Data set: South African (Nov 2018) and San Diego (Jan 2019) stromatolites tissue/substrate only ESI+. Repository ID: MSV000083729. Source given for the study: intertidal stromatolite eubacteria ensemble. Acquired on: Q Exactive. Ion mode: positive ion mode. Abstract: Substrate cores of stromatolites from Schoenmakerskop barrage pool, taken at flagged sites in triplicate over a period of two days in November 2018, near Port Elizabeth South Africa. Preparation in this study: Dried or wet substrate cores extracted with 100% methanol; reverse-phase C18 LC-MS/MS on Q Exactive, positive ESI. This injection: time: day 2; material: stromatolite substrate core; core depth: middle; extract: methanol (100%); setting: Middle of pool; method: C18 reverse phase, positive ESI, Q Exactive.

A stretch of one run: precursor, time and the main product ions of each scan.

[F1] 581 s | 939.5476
strong (>30%): 556.1940 629.2214
medium (5-30%): 167.9417 296.8466 334.3976 378.0336 430.2529 497.1807 510.3553
weak (<5%): 95.9875 96.1133

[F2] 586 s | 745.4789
strong (>30%): 745.4849
medium (5-30%): 81.0701 95.0858 97.0284 491.2615 495.2921 604.5333
weak (<5%): 112.1165 121.1001 150.8368 366.3005 382.9541

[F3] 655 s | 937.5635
strong (>30%): 617.2604
medium (5-30%): 333.2032 529.2487 544.2315 557.2413 585.2348 895.5536
weak (<5%): 76.9177 93.8983 229.1364 297.1603 298.1669 361.0664 589.2654 601.2245 684.8342

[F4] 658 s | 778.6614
strong (>30%): 236.1492 514.4100 778.6604
medium (5-30%): 144.1017 482.3843 496.3994 500.3951
weak (<5%): 162.1131 186.1097 237.0385 256.9192 264.9010 481.0690 494.7886 569.8168 617.5438

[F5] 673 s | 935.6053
strong (>30%): 291.2289 417.2967 435.3079 935.6049
medium (5-30%): 89.8737 167.0676 193.1399 235.1302 253.1406 281.2921 418.2512 555.6238 623.3684 673.9141 747.5357

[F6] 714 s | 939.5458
strong (>30%): 574.2411
medium (5-30%): 469.1855 501.2119 523.2013 524.2025 541.2068 542.2134 556.1899 573.2383 601.2308 602.2303 629.2324 633.2470 660.2389 661.2484
weak (<5%): 82.0123 227.1966 360.2745 525.2098 939.5435

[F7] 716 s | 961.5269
strong (>30%): 579.2224 595.2153 682.2269
medium (5-30%): 179.9679 416.6905 469.2346
weak (<5%): 80.0666

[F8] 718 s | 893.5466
strong (>30%): 539.2416
medium (5-30%): 481.1885 482.1904 614.2392 615.2418 893.5561
weak (<5%): 437.9855 510.2014 555.2249 728.8300 733.8155 852.2175

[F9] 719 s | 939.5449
strong (>30%): 574.2410
medium (5-30%): 469.1885 501.2120 510.1968 523.2004 524.1992 541.2067 542.2103 573.2310 601.2303 629.2254 633.2523 660.2390 661.2467 773.7449 831.6196
weak (<5%): 142.0558 179.1147 207.0520 284.7022

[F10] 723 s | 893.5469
strong (>30%): 539.2411
medium (5-30%): 481.1865 482.1884 614.2372 615.2411 893.5497
weak (<5%): 510.2020 555.2241 583.2158

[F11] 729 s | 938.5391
strong (>30%): 601.2288
medium (5-30%): 513.1766 525.2120 555.1849 573.2347 586.2067 660.2412
weak (<5%): 100.9929 104.1433 121.0521 138.0088 186.1133 289.1717 462.2429 469.1848 558.2182 628.2189 796.4897 834.7466

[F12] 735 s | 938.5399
strong (>30%): 601.2291
medium (5-30%): 513.1768 525.2133 555.1872 628.2166 660.2429
weak (<5%): 469.1873 527.1860 552.2010 586.2043 879.5223

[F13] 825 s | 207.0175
strong (>30%): 115.9640
medium (5-30%): 116.9719 133.9745 156.9904 165.1134 165.9908 184.0013
weak (<5%): 148.0867 149.0710 190.0974
